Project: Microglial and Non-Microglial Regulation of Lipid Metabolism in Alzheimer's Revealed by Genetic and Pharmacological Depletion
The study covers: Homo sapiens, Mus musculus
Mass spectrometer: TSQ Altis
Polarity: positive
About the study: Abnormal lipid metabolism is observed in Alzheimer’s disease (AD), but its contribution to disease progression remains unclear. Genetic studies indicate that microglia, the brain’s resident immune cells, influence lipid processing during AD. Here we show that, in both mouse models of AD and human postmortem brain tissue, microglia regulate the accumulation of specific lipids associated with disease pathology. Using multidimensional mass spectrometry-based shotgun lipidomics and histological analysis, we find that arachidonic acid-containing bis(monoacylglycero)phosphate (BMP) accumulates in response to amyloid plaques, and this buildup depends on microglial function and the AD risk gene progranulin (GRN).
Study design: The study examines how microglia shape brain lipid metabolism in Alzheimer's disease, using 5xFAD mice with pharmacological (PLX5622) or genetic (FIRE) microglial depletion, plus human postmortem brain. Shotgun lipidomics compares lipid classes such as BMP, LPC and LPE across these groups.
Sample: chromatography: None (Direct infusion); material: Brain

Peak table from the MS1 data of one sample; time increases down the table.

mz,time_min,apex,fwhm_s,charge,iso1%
559.9,0.85,3.2e5,6,-,-
688.1,0.85,2.8e5,6,-,-
641.8,0.85,2.8e5,13,-,-
623.2,0.85,2.8e5,13,-,-
656.5,0.86,4.3e5,2,-,-
621.4,0.86,3.6e5,270,-,-
622.3,0.86,3.4e5,31,-,-
870.4,0.86,3.1e5,301,-,-
939.3,0.86,2.9e5,278,-,-
978.6,0.86,2.9e5,9,-,-
848.6,0.87,6.1e5,3,-,-
847.9,0.87,4.1e5,3,-,-
629.0,0.87,3.9e5,10,-,-
660.7,0.87,3.7e5,13,-,-
733.2,0.87,3.5e5,8,-,-
912.4,0.87,3.2e5,15,-,-
944.1,0.87,3.1e5,3,-,-
998.1,0.87,2.9e5,260,-,-
880.0,0.87,2.8e5,4,-,-
844.5,0.88,4.7e5,269,-,-
843.5,0.88,3.8e5,253,-,-
673.0,0.88,3.2e5,18,-,-
676.7,0.88,3.1e5,6,-,-
747.4,0.89,5.5e5,267,-,-
748.4,0.89,5.1e5,249,-,-
778.5,0.89,4.2e5,263,-,-
531.7,0.89,3.9e5,5,-,-
655.3,0.89,3.6e5,259,-,-
688.3,0.89,3.3e5,8,-,-
624.7,0.89,2.9e5,249,-,-
685.3,0.90,3.3e5,257,-,-
915.5,0.90,4.0e5,253,-,-
691.6,0.90,3.3e5,262,-,-
754.1,0.91,8.8e5,7,-,-
944.7,0.91,7.3e5,297,-,-
704.2,0.91,3.9e5,7,-,-
697.3,0.91,3.9e5,272,-,-
629.5,0.91,3.8e5,259,-,-
598.3,0.91,3.8e5,13,-,-
825.7,0.91,3.3e5,4,-,-
